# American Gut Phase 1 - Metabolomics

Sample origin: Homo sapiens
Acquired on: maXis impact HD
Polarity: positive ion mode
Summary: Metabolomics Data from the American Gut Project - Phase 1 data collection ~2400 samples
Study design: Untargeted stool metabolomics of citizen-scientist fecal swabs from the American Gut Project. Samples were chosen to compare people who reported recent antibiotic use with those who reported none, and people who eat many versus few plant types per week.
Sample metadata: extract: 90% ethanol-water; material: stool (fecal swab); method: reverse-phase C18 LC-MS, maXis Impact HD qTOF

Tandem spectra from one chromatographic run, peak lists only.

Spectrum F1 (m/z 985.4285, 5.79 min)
**high [> 30 %]** 985.4307 983.4458
**mid [5–30 %]** 981.4517 925.3959 565.2742 263.1828 865.4138 982.4464 805.3553 419.0603 864.4219 195.1136 583.3182 865.3820 625.3268 171.1148 981.3804 923.4346

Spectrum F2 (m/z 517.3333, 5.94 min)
**high [> 30 %]** 517.3356
**mid [5–30 %]** 443.2574 381.2639 203.1803 133.1010 111.0800 263.1940 275.2041 382.2684 472.1900 161.1321 442.2906 415.1845 449.1743 436.1610 133.0818 187.1495 238.8473

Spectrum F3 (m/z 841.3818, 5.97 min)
**high [> 30 %]** 841.3889 839.4095
**mid [5–30 %]** 781.3671 279.2131 721.3371 541.2703 339.2322 171.1190 481.2650 280.2113 839.4973 782.3670 779.3837 837.4586 722.3388 661.3215 838.4028 209.1339

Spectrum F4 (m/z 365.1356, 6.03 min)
**high [> 30 %]** 365.1385
**mid [5–30 %]** 266.1346 151.0594 217.1327 155.1806 171.1373 185.0260 287.1617
**low [≤ 5 %]** 261.1775 363.1667 115.0537 258.1911 297.8828 304.7556 191.0898 363.1978 363.2598 187.1291

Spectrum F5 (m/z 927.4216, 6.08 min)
**high [> 30 %]** 927.4251 925.4388
**mid [5–30 %]** 867.4052 525.2669 924.0742 868.4070 925.5686 807.3748 923.5671 865.4198
**low [≤ 5 %]** 305.2215 425.2870 159.1181 165.0658 89.0601 923.5260 133.0881 236.1576

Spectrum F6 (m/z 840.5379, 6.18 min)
**high [> 30 %]** 840.5385
**mid [5–30 %]** 227.2011 836.5846
**low [≤ 5 %]** 228.2047 838.0055 837.5044 837.5870 639.3562 133.0856 838.5081 229.2067

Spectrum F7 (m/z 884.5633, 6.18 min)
**high [> 30 %]** 884.5639
**mid [5–30 %]** 227.2010 228.2036 880.6080
**low [≤ 5 %]** 683.3835 229.2064 881.6052 881.5295 882.5299 89.0596 882.0311

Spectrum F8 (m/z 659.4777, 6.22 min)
**high [> 30 %]** 227.2007
**mid [5–30 %]** 659.4771 228.2039 641.4462 133.0861
**low [≤ 5 %]** 89.0600 642.4493

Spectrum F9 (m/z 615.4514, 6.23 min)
**high [> 30 %]** 227.2010
**mid [5–30 %]** 615.4515 228.2043 597.4218
**low [≤ 5 %]** 598.4247 133.0860

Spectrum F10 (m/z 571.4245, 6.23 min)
**high [> 30 %]** 227.2009
**mid [5–30 %]** 553.3951 228.2042 571.4244 554.3976
**low [≤ 5 %]** 133.0861

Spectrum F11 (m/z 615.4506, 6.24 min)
**high [> 30 %]** 227.2007
**mid [5–30 %]** 228.2041 615.4512 597.4216 598.4244
**low [≤ 5 %]** 133.0859

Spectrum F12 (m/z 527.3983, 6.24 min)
**high [> 30 %]** 227.2010
**mid [5–30 %]** 228.2046 509.3692
**low [≤ 5 %]** 527.3985 510.3729

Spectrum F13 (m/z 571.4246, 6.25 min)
**high [> 30 %]** 227.2007
**mid [5–30 %]** 553.3948 228.2038 571.4241 554.3975
**low [≤ 5 %]** 133.0858

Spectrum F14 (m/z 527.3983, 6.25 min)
**high [> 30 %]** 227.2007
**mid [5–30 %]** 509.3689 228.2040 527.3986
**low [≤ 5 %]** 510.3713

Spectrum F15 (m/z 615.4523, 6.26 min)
**high [> 30 %]** 227.2008
**mid [5–30 %]** 615.4513 228.2040 597.4213 133.0856
**low [≤ 5 %]** 598.4235 89.0598

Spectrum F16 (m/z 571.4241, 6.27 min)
**high [> 30 %]** 227.2007
**mid [5–30 %]** 553.3953 228.2044 571.4243 554.3979

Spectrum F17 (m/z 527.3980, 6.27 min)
**high [> 30 %]** 227.2008
**mid [5–30 %]** 509.3689 228.2043 510.3729 527.3989

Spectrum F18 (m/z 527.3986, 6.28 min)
**high [> 30 %]** 227.2007
**mid [5–30 %]** 228.2041 509.3684
**low [≤ 5 %]** 527.3990 510.3720

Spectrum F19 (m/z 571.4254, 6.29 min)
**high [> 30 %]** 227.2008
**mid [5–30 %]** 228.2044 553.3958 571.4241
**low [≤ 5 %]** 554.3979 89.0598

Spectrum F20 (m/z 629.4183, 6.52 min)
**high [> 30 %]** 629.4222
**mid [5–30 %]** 133.0856 177.1095 626.4365 227.1993 309.2706 89.0586 510.3179 389.2667 147.0814 241.2178 124.0802 326.2773 165.0964 87.0451 557.3314 453.2414 163.1110

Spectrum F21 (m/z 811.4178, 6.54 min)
**high [> 30 %]** 811.4138 809.4287
**mid [5–30 %]** 751.3917 809.5211 749.4095 571.3182 752.3987 691.3657 133.0854 631.3553 572.3186 199.1704 808.5421 753.3911 807.5338
**low [≤ 5 %]** 213.1623 807.9956 449.3010

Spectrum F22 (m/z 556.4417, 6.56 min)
**high [> 30 %]** 556.4470 553.3104
**mid [5–30 %]** 539.4095 133.0856 554.3234 177.1123 257.2367 121.0996 301.2809 227.2036 319.2591 297.1680 303.2350 199.1714 147.1195 122.1099 496.3575 315.3246

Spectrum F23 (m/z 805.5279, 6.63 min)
**high [> 30 %]** 805.5309
**mid [5–30 %]** 802.5798 801.5793
**low [≤ 5 %]** 729.4092 325.2752 133.0874 803.5554 308.2654 749.4023 802.6529 307.2637 802.5159 159.1166 803.9989 689.3853 177.1121 803.0006 183.1387

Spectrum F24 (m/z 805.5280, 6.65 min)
**high [> 30 %]** 805.5286
**mid [5–30 %]** 801.5760 309.2559
**low [≤ 5 %]** 199.1382 149.1348 307.2652 489.3022 133.0945 802.5728 451.2955 730.4122 369.2761 119.0869 803.4973 326.2762 309.2839 89.0614 569.3364

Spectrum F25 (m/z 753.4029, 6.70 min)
**high [> 30 %]** 753.4031 751.4276
**mid [5–30 %]** 749.4623 750.4684 693.3857 325.2763 513.3181 633.3624 573.3483 694.3864 133.0858 307.2633 453.2970
**low [≤ 5 %]** 227.2023 187.1474 393.2761 199.1365 157.1210

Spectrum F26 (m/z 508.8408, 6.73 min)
**high [> 30 %]** 255.2324
**mid [5–30 %]** 256.2356 507.2915 227.1992 89.0600 177.1140 133.0868 508.8432 211.2055 500.3213
**low [≤ 5 %]** 465.3439 232.1304

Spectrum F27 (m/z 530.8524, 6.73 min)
**high [> 30 %]** 255.2316
**mid [5–30 %]** 89.0598 529.3364 256.2336 529.2944 530.8566 522.3409 133.0840 177.1119
**low [≤ 5 %]** 211.2026 522.8334 188.1028

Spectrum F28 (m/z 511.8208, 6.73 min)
**high [> 30 %]** 255.2318 511.8202 227.2014
**mid [5–30 %]** 256.2350 133.0840 89.0600 228.2043 177.1100
**low [≤ 5 %]** 188.1026 500.8361

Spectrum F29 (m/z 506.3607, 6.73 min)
**high [> 30 %]** 255.2317
**mid [5–30 %]** 256.2366 227.1999 500.3288 133.0843 211.2064
**low [≤ 5 %]** 166.0915 89.0595

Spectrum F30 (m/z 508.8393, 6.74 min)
**high [> 30 %]** 255.2318 227.2010
**mid [5–30 %]** 256.2344 133.0852 228.2024 89.0597 500.8250 500.3253 507.2915
**low [≤ 5 %]** 177.1119 211.2061 508.8371

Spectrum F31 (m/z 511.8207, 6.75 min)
**high [> 30 %]** 255.2316 227.2003 511.8196
**mid [5–30 %]** 256.2360 228.2052 89.0608 133.0864 177.1098 500.8242
**low [≤ 5 %]** 188.1051 211.2016 509.3194 500.3159 508.8398

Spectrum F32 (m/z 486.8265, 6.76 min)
**high [> 30 %]** 255.2316
**mid [5–30 %]** 256.2352 89.0602 133.0878 177.1134 211.2045 478.3156 485.2878
**low [≤ 5 %]** 373.2116 166.0883

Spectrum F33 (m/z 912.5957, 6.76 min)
**high [> 30 %]** 912.5957
**mid [5–30 %]** 255.2316 908.6442 256.2365
**low [≤ 5 %]** 909.4507 910.4474 909.6484 683.3827 257.2406

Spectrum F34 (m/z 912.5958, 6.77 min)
**high [> 30 %]** 912.5959
**mid [5–30 %]** 255.2315 908.6448 256.2355
**low [≤ 5 %]** 909.4501 909.6453 257.2392 683.3857 910.4637

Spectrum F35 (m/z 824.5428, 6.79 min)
**high [> 30 %]** 824.5433
**low [≤ 5 %]** 255.2321 256.2353 820.5900 595.3290 821.5933 257.2389

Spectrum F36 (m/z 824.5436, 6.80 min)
**high [> 30 %]** 824.5435
**low [≤ 5 %]** 255.2333 820.5888 256.2350 595.3303 821.5881 257.2382

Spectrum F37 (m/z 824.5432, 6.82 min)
**high [> 30 %]** 824.5433
**low [≤ 5 %]** 820.5906 255.2326 256.2363 595.3281

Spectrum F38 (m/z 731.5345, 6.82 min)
**high [> 30 %]** 255.2322
**mid [5–30 %]** 731.5343 256.2357 713.5046 133.0858
**low [≤ 5 %]** 89.0599

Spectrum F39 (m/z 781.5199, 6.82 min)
**high [> 30 %]** 779.5131
**mid [5–30 %]** 781.5201

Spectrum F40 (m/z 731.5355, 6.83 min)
**high [> 30 %]** 255.2321 731.5348
**mid [5–30 %]** 256.2355 713.5049 133.0855
**low [≤ 5 %]** 89.0600 714.5094

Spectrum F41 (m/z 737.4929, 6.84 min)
**high [> 30 %]** 735.4872
**mid [5–30 %]** 737.4931

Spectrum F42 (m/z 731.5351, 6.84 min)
**high [> 30 %]** 255.2319
**mid [5–30 %]** 256.2353 731.5353 133.0858 713.5054
**low [≤ 5 %]** 89.0597

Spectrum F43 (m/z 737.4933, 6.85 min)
**high [> 30 %]** 735.4874
**mid [5–30 %]** 737.4927

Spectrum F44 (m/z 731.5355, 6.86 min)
**high [> 30 %]** 255.2322
**mid [5–30 %]** 731.5359 256.2357 713.5054 133.0865
**low [≤ 5 %]** 89.0598

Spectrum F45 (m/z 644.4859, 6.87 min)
**high [> 30 %]** 255.2322 642.4792
**mid [5–30 %]** 256.2354 625.4531
**low [≤ 5 %]** 133.0858 626.4558 89.0596

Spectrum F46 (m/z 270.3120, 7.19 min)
**high [> 30 %]** 85.0992 228.2363 107.0841 247.2236

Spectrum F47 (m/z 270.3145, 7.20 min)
**high [> 30 %]** 270.3176
**mid [5–30 %]** 251.2454 240.1588 228.2362 85.0963

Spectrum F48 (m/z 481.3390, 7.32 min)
**high [> 30 %]** 283.2630
**mid [5–30 %]** 284.2669 479.3320 133.0873 89.0582 177.1117 221.1399
**low [≤ 5 %]** 178.1127

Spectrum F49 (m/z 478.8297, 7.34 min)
**high [> 30 %]** 283.2637
**mid [5–30 %]** 284.2670 133.0857 89.0584 239.2361
**low [≤ 5 %]** 134.0893 177.1122

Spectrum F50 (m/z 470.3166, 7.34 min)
**high [> 30 %]** 283.2645
**mid [5–30 %]** 284.2695 239.2349 89.0581 285.2692 470.3213 134.0877 144.0750
**low [≤ 5 %]** 85.1021 254.1404 188.1032 133.0831 166.0897

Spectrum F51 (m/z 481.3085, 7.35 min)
**high [> 30 %]** 481.3081 283.2632
**mid [5–30 %]** 133.0857 284.2688 177.1131 89.0600
**low [≤ 5 %]** 479.3328 239.2375

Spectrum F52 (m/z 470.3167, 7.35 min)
**high [> 30 %]** 283.2627
**mid [5–30 %]** 284.2689 470.3146 133.0878 109.1038 89.0607
**low [≤ 5 %]** 97.1036 210.1219 85.1021

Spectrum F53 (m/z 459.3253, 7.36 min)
**high [> 30 %]** 283.2635
**mid [5–30 %]** 89.0608 133.0862 284.2673 177.1114 457.3520 456.7869 239.2395

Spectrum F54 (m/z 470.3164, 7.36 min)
**high [> 30 %]** 283.2630
**mid [5–30 %]** 284.2646 239.2367 89.0601 133.0852 470.3150 166.0908
**low [≤ 5 %]** 144.0757

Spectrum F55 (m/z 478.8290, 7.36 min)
**high [> 30 %]** 283.2642
**mid [5–30 %]** 284.2652 89.0602 239.2364 133.0857
**low [≤ 5 %]** 155.0984 221.1385

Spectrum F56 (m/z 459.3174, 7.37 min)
**high [> 30 %]** 283.2627
**mid [5–30 %]** 89.0601 284.2675 133.0857 177.1117 457.3540

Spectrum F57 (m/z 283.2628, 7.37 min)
**high [> 30 %]** 283.2649
**mid [5–30 %]** 255.2616 144.0841 156.1823 247.2239 140.1478 155.8853 219.8831 83.0568 153.1288 148.1210
**low [≤ 5 %]** 260.9002

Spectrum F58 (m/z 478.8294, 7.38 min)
**high [> 30 %]** 283.2632 284.2663
**mid [5–30 %]** 89.0595 255.2316 133.0837 221.1393 166.0929 171.1408 177.1097
**low [≤ 5 %]** 254.1414 239.2327 328.6714

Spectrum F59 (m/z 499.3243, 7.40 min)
**high [> 30 %]** 499.3239 283.2630
**mid [5–30 %]** 284.2676 492.8355 261.2631
**low [≤ 5 %]** 137.1296 199.1701 124.0831 365.1579 143.1210 496.3051 123.1187 288.0818 121.0982 171.1425 189.1329 453.3100 188.1073

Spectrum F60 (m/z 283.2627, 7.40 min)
**high [> 30 %]** 283.2604
**mid [5–30 %]** 125.1384 133.0871 151.0983 123.1148 181.1597 242.2800 135.0285 191.1712 225.0915

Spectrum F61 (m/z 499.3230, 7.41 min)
**high [> 30 %]** 499.3239
**mid [5–30 %]** 283.2626 497.3402
**low [≤ 5 %]** 199.1666 133.0863 95.0869 321.2783 261.2549 308.2573 189.1667 319.3030 496.8154 143.1037 121.1022 195.1485 262.2448 286.9089 289.1099

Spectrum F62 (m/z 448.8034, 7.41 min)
**high [> 30 %]** 283.2647
**mid [5–30 %]** 171.1348 109.0990 98.9854 183.1722 83.0882 284.2709 447.2951 110.1063 281.1534 144.0742 89.0613 255.2233 237.2054 199.1294 149.1009 185.0341 402.3077

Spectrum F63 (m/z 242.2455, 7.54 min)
**high [> 30 %]** 242.2466
**mid [5–30 %]** 144.9752 85.1020 190.8741 83.0842 224.2401 240.2280 154.1252

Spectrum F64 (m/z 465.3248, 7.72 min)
**high [> 30 %]** 405.3020 133.0858 349.3076 463.2990 345.2826 183.1784 393.8421 289.0737 304.2973 298.0324 96.0897 406.0114 283.1844 312.2852 444.3795 212.9505 421.2305 107.0852

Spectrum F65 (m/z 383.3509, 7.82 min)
**high [> 30 %]** 109.1012
**mid [5–30 %]** 381.3053 338.3401 127.1105 365.3532 198.2019 86.0980 111.1240 342.8699 331.1924 100.0754 381.2664 339.3480 110.1013 338.2824 128.1098 239.2278 381.2241

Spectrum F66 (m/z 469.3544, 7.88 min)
**high [> 30 %]** 469.3494
**mid [5–30 %]** 466.5378 171.1395 227.2009 311.2959 227.1550 83.0864 466.3144 467.5295
**low [≤ 5 %]** 149.1333 467.3147 179.1820 302.1396 155.0992 199.1628 329.2230 466.4595 403.7458

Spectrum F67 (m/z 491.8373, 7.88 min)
**high [> 30 %]** 311.2931
**mid [5–30 %]** 89.0610 312.2944 171.1381 133.0868 297.2789 199.1681
**low [≤ 5 %]** 177.1118 298.2836 97.1011

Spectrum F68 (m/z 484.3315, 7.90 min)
**high [> 30 %]** 311.2936
**mid [5–30 %]** 312.3004 89.0581 267.2695 227.2012 171.1370
**low [≤ 5 %]** 133.0870 482.2708

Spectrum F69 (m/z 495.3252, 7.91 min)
**high [> 30 %]** 495.3236 311.2950
**mid [5–30 %]** 133.0872 312.2983 89.0602 177.1115
**low [≤ 5 %]** 267.2665 221.1381

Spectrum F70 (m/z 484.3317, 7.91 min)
**high [> 30 %]** 311.2934
**mid [5–30 %]** 312.2975 89.0588 267.2676 227.2016
**low [≤ 5 %]** 188.1008 177.1092 133.0850

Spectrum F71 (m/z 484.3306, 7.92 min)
**high [> 30 %]** 311.2950
**mid [5–30 %]** 312.2995 267.2646 89.0583 133.0868 166.0911
**low [≤ 5 %]** 188.1047 268.2747

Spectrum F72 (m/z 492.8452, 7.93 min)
**high [> 30 %]** 311.2951
**mid [5–30 %]** 312.2968 133.0854 89.0589 177.1131

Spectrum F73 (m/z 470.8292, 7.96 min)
**high [> 30 %]** 311.2949 133.0847
**mid [5–30 %]** 312.2984 89.0627 83.0883 153.1635 221.1414 121.1046 131.0738 198.0879 99.0791 335.3043
**low [≤ 5 %]** 199.1286 88.0326 125.9235 177.1143 125.1351 177.1573

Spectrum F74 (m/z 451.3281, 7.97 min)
**high [> 30 %]** 311.2936 89.0594
**mid [5–30 %]** 312.2947 133.0830 177.1107 98.9867 171.1521 285.3541 235.9757
**low [≤ 5 %]** 95.0835 102.0675 448.7897
